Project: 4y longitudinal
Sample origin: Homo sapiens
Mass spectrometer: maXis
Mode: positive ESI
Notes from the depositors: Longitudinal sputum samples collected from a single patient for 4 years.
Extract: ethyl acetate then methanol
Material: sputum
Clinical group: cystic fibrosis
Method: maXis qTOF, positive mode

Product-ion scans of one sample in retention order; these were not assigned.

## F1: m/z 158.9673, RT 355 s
[152.954,374] [150.962,430] [142.991,439] [140.966,455] [138.965,341] [134.977,422] [134.938,999] [133.992,260] [133.076,455] [132.079,317] [131.061,398] [130.056,455] [118.964,471] [115.970,447]

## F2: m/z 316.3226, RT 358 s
[256.923,563] [249.903,487] [245.882,452] [230.925,444] [214.912,999] [205.891,709] [194.904,521] [177.165,452] [169.045,495] [159.929,495] [155.004,461] [154.905,444] [131.004,495] [106.087,504]

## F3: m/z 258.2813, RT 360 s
[258.279,197] [256.300,290] [254.958,369] [253.949,194] [247.104,248] [236.948,999] [231.940,217] [222.945,203] [218.938,453] [216.932,498] [200.928,360] [198.924,326] [156.970,200] [124.977,200]

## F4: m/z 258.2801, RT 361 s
[258.283,208] [256.301,999] [236.946,659] [234.949,270] [232.926,264] [222.945,193] [222.900,229] [218.941,308] [215.908,208] [200.926,422] [199.917,199] [182.054,199] [158.939,217] [140.029,193]

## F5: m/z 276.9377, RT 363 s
[248.941,591] [233.138,599] [232.935,558] [210.957,558] [207.058,566] [198.959,799] [185.090,624] [179.003,591] [164.947,833] [152.952,999] [136.096,641] [135.079,699] [110.034,541] [99.989,708]

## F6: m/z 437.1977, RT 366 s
[437.194,999] [397.371,316] [376.851,279] [374.856,321] [354.836,274] [352.867,283] [304.152,279] [303.128,358] [301.835,344] [294.864,325] [289.157,307] [247.026,404] [234.919,288] [133.067,260]

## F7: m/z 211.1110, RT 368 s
[203.062,430] [195.914,681] [194.909,443] [184.957,377] [176.982,999] [150.953,437] [140.961,496] [124.973,410] [122.951,529] [115.964,430] [106.960,417] [100.020,370] [97.959,397] [88.956,509]

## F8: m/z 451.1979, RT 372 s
[387.149,147] [372.893,119] [371.948,108] [369.833,85] [369.173,90] [357.931,92] [354.131,93] [351.141,103] [333.807,85] [314.280,95] [313.276,999] [300.926,88] [282.278,174] [155.010,92]

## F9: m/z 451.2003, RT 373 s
[423.171,395] [414.399,342] [405.164,440] [387.362,280] [383.155,280] [382.851,298] [378.386,400] [369.863,351] [368.893,311] [351.138,284] [342.837,342] [340.854,275] [313.275,999] [297.885,320]

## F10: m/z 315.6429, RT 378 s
[300.322,476] [277.162,416] [275.914,496] [275.138,416] [269.175,650] [268.154,422] [256.859,483] [252.907,476] [230.931,630] [220.946,483] [214.924,852] [184.072,999] [163.116,422] [122.952,422]

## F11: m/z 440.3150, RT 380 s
[438.296,341] [398.022,335] [388.852,461] [376.847,365] [358.376,335] [353.207,341] [350.191,329] [337.361,341] [320.851,485] [302.828,341] [300.857,317] [268.288,317] [267.292,539] [266.284,999]

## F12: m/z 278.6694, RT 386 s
[258.041,278] [242.899,294] [213.931,274] [198.970,354] [184.076,701] [180.969,286] [174.952,399] [174.907,298] [158.044,274] [154.940,282] [136.935,451] [134.941,367] [112.992,725] [104.105,999]

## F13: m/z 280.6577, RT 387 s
[255.003,423] [238.954,306] [233.943,333] [231.071,338] [228.988,544] [194.913,320] [192.958,653] [189.059,396] [184.073,999] [154.942,576] [153.948,333] [121.105,333] [112.993,310] [104.105,495]

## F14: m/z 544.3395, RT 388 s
[494.786,427] [485.265,796] [448.134,666] [446.270,463] [442.435,398] [438.317,420] [434.198,521] [426.864,391] [420.347,550] [395.988,470] [395.487,999] [380.309,420] [321.034,565] [188.069,434]

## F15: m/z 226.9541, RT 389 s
[200.944,999] [178.978,532] [167.066,435] [160.904,435] [158.969,443] [138.965,572] [133.037,427] [130.997,419] [130.943,427] [124.991,467] [120.023,508] [119.962,411] [105.077,459] [100.956,411]

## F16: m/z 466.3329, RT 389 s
[437.200,142] [422.844,157] [420.176,134] [419.183,417] [401.179,140] [385.294,157] [352.687,155] [313.304,181] [310.315,248] [293.302,262] [293.256,132] [292.305,999] [140.008,151] [113.118,155]

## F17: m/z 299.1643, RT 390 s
[292.936,506] [277.079,415] [272.934,422] [259.126,443] [248.939,492] [232.929,999] [230.930,668] [210.965,492] [198.914,528] [186.925,549] [162.948,429] [118.916,450] [113.061,415] [112.990,415]

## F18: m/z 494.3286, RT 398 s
[484.709,309] [436.473,341] [404.881,276] [365.157,350] [357.860,318] [353.306,999] [336.915,272] [322.315,313] [322.147,341] [290.913,295] [282.910,304] [185.074,285] [173.043,391] [151.151,276]

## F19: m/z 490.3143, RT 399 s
[487.811,601] [472.327,609] [458.831,507] [442.201,476] [435.842,710] [428.846,718] [419.175,999] [405.738,484] [401.174,554] [383.151,601] [365.168,468] [358.368,468] [353.324,593] [280.875,468]

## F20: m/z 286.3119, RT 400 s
[269.923,581] [261.940,681] [252.938,518] [225.914,599] [222.927,618] [221.933,518] [216.988,608] [215.893,699] [198.915,627] [185.898,563] [154.994,590] [154.948,999] [118.951,618] [99.079,500]

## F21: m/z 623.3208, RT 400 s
[623.324,687] [508.815,160] [502.737,189] [490.320,184] [476.850,160] [456.477,172] [443.254,999] [409.189,172] [373.155,192] [342.310,329] [341.254,160] [284.026,175] [283.022,373] [183.116,160]

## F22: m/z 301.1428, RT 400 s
[271.092,592] [269.927,703] [240.946,805] [239.936,537] [214.932,574] [210.974,509] [194.911,583] [188.916,583] [177.955,537] [177.910,564] [172.954,833] [154.943,999] [136.933,990] [118.921,860]

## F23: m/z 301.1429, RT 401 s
[298.920,627] [227.929,487] [205.917,528] [200.915,842] [198.948,553] [194.907,999] [192.962,603] [170.960,503] [163.024,487] [158.936,553] [154.945,883] [140.921,520] [136.931,834] [123.009,537]

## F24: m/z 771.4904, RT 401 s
[709.518,259] [695.362,229] [693.480,288] [688.860,239] [663.144,249] [660.261,293] [658.192,253] [628.533,293] [605.726,298] [185.082,234] [184.076,999] [169.105,229] [140.964,244] [105.122,263]

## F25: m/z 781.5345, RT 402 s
[781.528,999] [668.237,274] [655.749,301] [653.208,295] [651.180,290] [641.733,414] [600.750,360] [578.722,274] [578.277,274] [419.014,269] [387.303,328] [361.279,462] [298.184,301] [133.083,274]

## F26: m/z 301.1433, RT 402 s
[280.915,462] [273.141,441] [269.924,407] [258.905,441] [248.942,427] [240.907,620] [238.954,448] [233.935,489] [230.931,400] [216.922,785] [216.889,386] [212.919,999] [194.952,400] [194.909,407]

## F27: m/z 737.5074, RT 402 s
[737.507,999] [733.635,81] [657.722,113] [632.745,77] [600.745,108] [576.235,89] [571.287,79] [557.890,95] [506.900,76] [472.315,93] [405.213,79] [350.154,113] [301.144,95] [280.292,95]

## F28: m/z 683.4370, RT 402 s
[683.437,999] [666.767,78] [639.300,168] [619.102,95] [583.226,85] [582.707,92] [577.019,120] [575.428,79] [524.763,76] [488.797,83] [463.237,76] [442.850,99] [407.395,97] [334.218,94]

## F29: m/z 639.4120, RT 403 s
[639.408,999] [630.199,99] [566.038,91] [563.129,122] [553.307,111] [502.809,105] [457.076,148] [456.817,113] [416.845,95] [396.214,107] [390.947,105] [364.251,115] [133.088,101] [114.912,101]

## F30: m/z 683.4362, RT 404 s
[683.438,999] [677.976,155] [590.714,189] [567.777,155] [542.240,118] [525.046,135] [517.779,145] [452.285,133] [301.140,147] [247.204,135] [243.147,199] [227.196,118] [164.083,140] [135.002,120]

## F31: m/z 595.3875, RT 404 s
[595.384,999] [554.806,95] [532.781,74] [526.291,140] [510.851,74] [486.788,74] [462.821,118] [454.900,73] [438.334,73] [434.729,139] [419.189,69] [376.175,90] [301.133,74] [229.099,84]

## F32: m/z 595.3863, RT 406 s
[595.383,999] [549.255,94] [532.772,103] [516.254,103] [502.853,122] [501.836,100] [485.239,110] [477.223,94] [472.297,96] [465.231,105] [392.830,130] [229.108,130] [191.089,112] [135.007,105]

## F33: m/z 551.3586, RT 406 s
[551.359,999] [462.270,72] [442.494,100] [435.850,72] [425.315,68] [415.834,82] [408.284,81] [406.163,65] [355.860,81] [342.315,130] [318.095,66] [312.128,77] [239.089,61] [220.961,66]

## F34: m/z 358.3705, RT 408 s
[358.369,999] [341.361,305] [330.383,230] [319.901,162] [296.338,133] [290.902,150] [284.888,126] [278.867,145] [261.872,172] [253.914,128] [253.883,126] [250.936,126] [204.936,135] [139.009,138]

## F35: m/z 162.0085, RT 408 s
[152.957,449] [146.081,752] [140.029,632] [135.103,999] [134.975,586] [134.098,568] [133.982,752] [131.059,486] [120.082,586] [116.937,972] [104.053,412] [101.952,486] [97.993,623] [88.954,458]

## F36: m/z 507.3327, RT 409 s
[507.333,999] [505.347,82] [462.263,85] [461.258,155] [422.826,95] [421.221,104] [397.847,85] [395.817,84] [390.931,86] [390.899,123] [320.275,81] [286.281,89] [120.965,82] [104.108,99]

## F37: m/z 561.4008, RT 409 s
[561.401,999] [519.152,166] [495.211,158] [478.820,181] [450.771,184] [447.237,152] [438.366,202] [433.195,199] [426.852,225] [419.173,164] [416.805,166] [375.249,184] [370.882,152] [175.120,164]

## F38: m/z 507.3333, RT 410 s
[507.332,999] [467.319,303] [462.265,293] [419.185,282] [397.847,392] [394.425,319] [393.797,293] [376.897,335] [362.885,293] [343.305,340] [319.211,282] [316.857,282] [155.078,282] [110.036,319]

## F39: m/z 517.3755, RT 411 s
[517.373,999] [479.130,169] [479.077,145] [418.195,142] [413.293,127] [390.836,132] [385.160,132] [382.917,129] [379.215,179] [320.912,161] [320.884,169] [288.879,134] [247.154,171] [228.016,214]

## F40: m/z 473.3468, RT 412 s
[473.351,999] [466.962,228] [452.251,199] [419.055,202] [382.868,202] [377.210,212] [362.911,187] [362.809,196] [354.847,253] [320.852,171] [294.331,164] [287.687,199] [221.115,190] [135.009,228]

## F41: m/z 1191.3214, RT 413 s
[1142.418,65] [1131.499,72] [1091.084,72] [1088.587,56] [1080.702,126] [1055.654,89] [1030.752,110] [965.601,60] [923.035,79] [922.070,86] [922.017,100] [271.322,230] [271.279,107] [270.318,999]

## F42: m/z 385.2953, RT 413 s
[385.293,999] [361.275,88] [331.045,98] [268.311,95] [267.158,93] [265.268,90] [263.895,107] [258.031,102] [237.989,93] [236.903,105] [181.051,97] [176.895,110] [136.931,91] [118.921,110]

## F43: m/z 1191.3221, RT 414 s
[1129.974,207] [1119.408,99] [1053.586,108] [1046.595,99] [1002.628,163] [992.533,108] [923.025,128] [922.036,224] [684.463,96] [656.325,82] [445.908,122] [271.319,492] [270.316,999] [104.104,186]

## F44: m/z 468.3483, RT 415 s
[426.864,185] [404.172,172] [372.874,166] [363.203,172] [337.855,188] [334.849,161] [333.828,201] [312.331,226] [295.317,500] [294.319,999] [263.249,201] [217.188,180] [116.105,177] [95.091,258]

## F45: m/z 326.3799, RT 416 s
[326.381,999] [310.313,46] [277.914,57] [272.887,59] [244.919,49] [242.952,57] [226.914,53] [219.175,48] [198.916,47] [187.222,112] [186.223,553] [184.072,55] [163.078,50] [95.087,55]

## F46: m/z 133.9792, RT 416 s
[133.980,695] [124.972,571] [121.091,999] [120.085,457] [107.965,666] [107.074,714] [106.966,638]

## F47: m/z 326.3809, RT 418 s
[326.380,999] [298.931,35] [271.164,30] [263.837,36] [260.939,35] [244.060,35] [238.883,34] [226.915,30] [224.924,36] [200.887,30] [200.233,35] [187.226,97] [186.222,346] [184.203,144]

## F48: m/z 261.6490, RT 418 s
[254.962,293] [238.945,338] [237.953,275] [236.948,999] [221.930,338] [218.937,604] [211.011,249] [200.925,457] [198.958,280] [182.976,284] [180.954,262] [167.018,329] [149.915,289] [136.924,244]

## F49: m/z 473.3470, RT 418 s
[473.347,999] [429.854,115] [404.216,106] [393.805,137] [390.903,113] [371.220,119] [353.869,115] [331.215,119] [316.886,132] [311.966,106] [298.222,156] [190.960,109] [166.019,122] [152.952,122]

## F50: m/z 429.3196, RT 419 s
[429.321,999] [365.178,100] [354.869,94] [338.689,97] [324.337,86] [321.208,89] [312.296,140] [311.298,579] [310.871,100] [303.833,107] [294.905,89] [167.046,103] [162.925,88] [158.961,85]

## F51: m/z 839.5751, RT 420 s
[839.582,999] [835.523,261] [777.609,231] [768.579,217] [742.638,290] [722.722,212] [720.669,271] [700.763,266] [685.755,236] [664.174,236] [478.220,261] [356.927,354] [289.143,340] [177.112,271]

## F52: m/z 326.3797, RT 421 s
[326.380,999] [303.969,231] [295.907,289] [291.911,260] [287.116,219] [284.892,215] [264.853,268] [258.950,297] [252.951,223] [250.955,289] [244.913,268] [234.944,252] [186.222,339] [159.117,239]

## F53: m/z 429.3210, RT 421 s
[429.320,438] [357.860,156] [338.038,154] [313.311,156] [312.297,345] [311.297,999] [308.143,137] [294.896,247] [290.899,135] [214.932,142] [180.954,235] [162.945,135] [159.084,193] [120.047,144]

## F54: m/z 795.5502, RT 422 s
[795.551,999] [789.352,159] [764.474,203] [708.767,154] [630.724,140] [607.559,135] [570.264,140] [493.914,157] [309.189,135] [197.984,142] [185.074,137] [184.074,818] [178.117,135] [137.141,154]

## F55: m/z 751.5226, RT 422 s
[751.521,999] [638.681,85] [618.236,85] [603.758,104] [588.129,96] [587.531,89] [563.351,103] [408.871,89] [363.290,83] [314.284,96] [243.119,103] [185.074,88] [184.075,144] [164.012,88]

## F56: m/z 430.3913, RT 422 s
[368.877,203] [341.865,221] [341.247,253] [311.296,999] [290.879,214] [280.098,232] [265.074,199] [228.916,214] [218.904,203] [213.043,203] [180.112,214] [146.123,261] [136.936,243] [125.001,217]

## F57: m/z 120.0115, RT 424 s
[117.053,362] [116.930,293] [107.074,370] [106.062,999] [101.952,517]

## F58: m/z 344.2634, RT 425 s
[328.176,512] [290.885,537] [259.905,553] [250.252,999] [244.913,586] [241.270,479] [240.268,660] [233.929,545] [232.094,537] [230.928,561] [192.865,487] [112.991,553] [104.106,462] [104.065,520]

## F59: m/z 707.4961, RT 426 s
[707.496,999] [705.491,151] [648.684,140] [646.764,134] [641.708,140] [625.771,169] [605.848,149] [577.722,195] [566.255,175] [283.050,146] [184.076,521] [177.112,172] [140.142,143] [104.110,175]

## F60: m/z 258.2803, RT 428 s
[254.960,819] [252.950,402] [236.946,733] [234.947,712] [219.937,496] [218.938,913] [218.107,417] [216.933,568] [200.926,999] [200.904,489] [195.914,518] [183.960,410] [172.933,518] [129.071,388]

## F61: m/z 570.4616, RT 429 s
[506.820,283] [499.027,349] [467.810,349] [424.798,337] [394.801,295] [386.873,337] [371.227,999] [368.991,319] [352.829,319] [214.918,403] [192.141,367] [177.128,421] [134.086,313] [133.083,301]

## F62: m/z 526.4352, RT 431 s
[503.300,706] [500.878,532] [463.965,586] [431.354,504] [418.334,477] [395.857,541] [392.865,477] [319.897,504] [306.141,477] [283.177,486] [177.114,999] [175.083,495] [133.088,486] [129.105,706]

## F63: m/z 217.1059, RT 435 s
[212.924,425] [201.949,999] [191.940,409] [186.115,275] [178.928,346] [177.003,315] [162.958,409] [156.963,519] [144.947,378] [140.912,315] [136.943,378] [131.000,401] [116.995,393] [114.920,370]

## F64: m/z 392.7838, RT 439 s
[390.279,999] [372.263,655] [371.258,512] [360.379,529] [331.221,806] [330.846,512] [315.389,579] [305.866,537] [240.035,512] [222.909,512] [167.061,520] [149.032,512] [126.023,504] [105.109,512]

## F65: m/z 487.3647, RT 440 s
[487.366,999] [454.794,133] [419.177,127] [413.496,110] [401.171,199] [384.028,133] [363.822,114] [336.956,114] [313.201,118] [282.911,120] [267.080,108] [260.008,106] [214.084,112] [99.999,131]

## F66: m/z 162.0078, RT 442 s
[156.980,599] [154.959,764] [147.982,823] [146.082,835] [142.986,599] [136.112,635] [134.095,999] [130.065,599] [124.971,846] [119.060,658] [115.968,623] [104.049,623] [97.995,576] [93.062,646]

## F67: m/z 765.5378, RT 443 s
[765.543,999] [762.642,145] [653.768,164] [652.486,148] [592.224,164] [439.789,160] [378.289,194] [341.310,194] [311.826,166] [226.950,145] [204.082,151] [184.075,678] [158.969,221] [146.983,148]

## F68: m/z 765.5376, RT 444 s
[765.538,999] [762.593,202] [715.198,142] [709.503,200] [627.529,252] [610.290,232] [504.090,200] [389.307,145] [380.270,137] [288.920,135] [244.091,132] [191.026,167] [185.080,162] [184.072,704]

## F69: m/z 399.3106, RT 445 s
[399.310,999] [331.221,443] [329.873,633] [327.895,408] [325.173,464] [313.885,443] [313.207,718] [304.194,380] [276.890,373] [273.901,394] [218.922,373] [180.960,373] [125.000,915] [118.916,457]

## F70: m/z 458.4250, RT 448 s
[419.084,674] [417.099,999] [401.069,726] [399.077,818] [376.831,454] [336.149,530] [326.319,500] [325.316,939] [266.284,477] [195.967,515] [192.186,507] [175.120,469] [174.149,931] [156.140,469]

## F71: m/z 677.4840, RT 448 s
[677.487,999] [604.781,108] [579.316,117] [552.783,122] [529.776,117] [404.124,117] [334.283,172] [332.136,106] [322.873,193] [285.171,131] [268.973,113] [184.077,317] [168.947,119] [107.971,115]

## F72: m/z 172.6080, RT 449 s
[169.089,636] [161.061,445] [156.980,509] [156.963,145] [150.017,999] [138.953,500] [136.861,200] [135.102,690] [134.945,363] [132.006,944]

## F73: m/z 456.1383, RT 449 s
[419.086,269] [417.095,999] [401.093,429] [357.231,269] [344.863,283] [325.312,448] [324.018,292] [322.901,311] [284.036,273] [264.151,273] [213.979,269] [197.075,302] [174.145,570] [154.940,269]

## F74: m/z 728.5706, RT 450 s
[618.736,335] [587.539,462] [527.411,341] [501.270,329] [482.210,329] [392.289,947] [367.277,364] [339.290,999] [337.276,745] [308.045,318] [289.290,306] [184.100,306] [184.075,618] [156.012,364]

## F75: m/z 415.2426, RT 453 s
[386.916,199] [374.274,162] [347.192,170] [343.199,219] [332.223,288] [331.219,871] [314.211,209] [313.207,900] [306.866,182] [295.196,999] [240.036,170] [184.079,226] [112.995,298] [104.108,212]

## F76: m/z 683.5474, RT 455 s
[681.447,299] [680.429,226] [644.029,197] [643.118,193] [596.771,182] [589.153,190] [562.247,182] [548.831,208] [462.278,175] [413.836,193] [380.883,233] [354.269,460] [353.274,999] [338.865,219]

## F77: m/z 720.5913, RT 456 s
[720.597,133] [712.513,72] [530.812,54] [516.828,65] [380.184,62] [365.136,60] [226.971,52] [186.077,65] [185.079,133] [184.074,999] [148.040,55] [135.118,60] [125.002,81] [104.106,62]

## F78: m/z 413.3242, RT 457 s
[413.325,999] [370.899,156] [339.223,196] [338.206,110] [334.864,123] [331.221,617] [320.200,110] [314.212,174] [313.207,264] [295.199,331] [264.882,108] [252.148,105] [248.928,103] [131.003,107]

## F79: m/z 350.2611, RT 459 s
[350.260,235] [332.223,159] [331.218,746] [314.207,192] [313.269,150] [313.207,661] [295.198,510] [232.142,166] [231.143,545] [223.049,915] [149.013,173] [131.002,634] [112.028,999] [95.086,168]

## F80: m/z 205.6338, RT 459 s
[203.156,124] [180.976,126] [174.131,131] [167.022,207] [150.017,118] [149.014,403] [148.105,124] [131.002,999] [128.960,135] [115.024,114] [112.990,335] [110.107,126] [109.102,204] [98.976,264]

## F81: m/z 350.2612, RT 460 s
[350.262,166] [331.218,809] [313.206,902] [295.197,583] [240.151,222] [231.145,877] [224.049,144] [223.051,999] [149.012,215] [131.002,551] [121.032,145] [112.029,651] [109.101,204] [95.088,166]

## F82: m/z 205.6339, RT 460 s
[181.040,149] [166.111,156] [149.012,637] [148.111,156] [135.081,139] [134.033,146] [132.008,197] [131.002,999] [112.989,372] [107.081,137] [100.989,187] [98.977,327] [92.053,151] [84.964,146]

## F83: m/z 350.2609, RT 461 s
[350.266,307] [331.221,829] [313.211,580] [296.204,369] [295.195,709] [284.905,315] [239.242,423] [231.144,394] [223.051,319] [212.137,294] [132.004,406] [131.001,440] [113.036,294] [112.028,999]

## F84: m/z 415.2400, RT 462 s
[413.329,311] [413.287,192] [367.196,213] [355.027,152] [354.281,131] [339.221,215] [332.214,152] [331.217,949] [314.212,265] [313.206,849] [296.199,133] [295.194,999] [177.011,185] [136.929,178]

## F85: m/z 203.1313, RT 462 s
[200.946,488] [187.001,590] [179.011,472] [178.978,535] [162.009,472] [158.959,480] [149.117,559] [149.017,440] [141.958,543] [131.004,999] [119.018,511] [112.989,480] [97.999,472] [91.965,456]

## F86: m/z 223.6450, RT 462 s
[200.946,167] [180.072,207] [170.966,207] [168.012,176] [162.935,170] [158.970,155] [149.012,501] [145.993,155] [143.999,170] [134.942,220] [132.003,229] [131.002,999] [109.103,213] [93.070,186]

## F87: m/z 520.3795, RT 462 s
[473.409,190] [465.789,200] [462.903,197] [412.671,266] [381.151,183] [366.380,294] [352.893,204] [349.372,297] [348.365,999] [246.895,183] [233.117,204] [177.056,200] [155.011,190] [56.954,249]

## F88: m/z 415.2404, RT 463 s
[415.242,240] [413.324,257] [361.212,209] [349.234,290] [332.224,584] [331.218,523] [325.201,216] [314.217,206] [313.206,999] [296.202,196] [295.194,604] [272.073,233] [256.879,199] [111.114,199]

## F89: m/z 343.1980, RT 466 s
[343.199,999] [291.065,216] [277.145,216] [242.084,220] [233.129,213] [211.076,244] [201.050,309] [177.019,336] [165.030,216] [151.005,381] [137.038,223] [123.012,240] [117.070,230] [91.057,216]

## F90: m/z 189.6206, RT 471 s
[184.038,206] [178.024,157] [174.118,245] [170.966,304] [167.005,245] [150.090,309] [149.121,999] [147.986,54] [135.097,323] [134.095,206] [121.965,279] [119.967,196] [107.081,206] [100.990,309]

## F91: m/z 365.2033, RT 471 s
[355.222,295] [339.206,249] [338.191,272] [337.207,999] [320.202,244] [319.202,442] [293.894,313] [281.187,262] [264.267,239] [198.906,235] [193.080,267] [188.921,285] [173.028,230] [110.974,221]
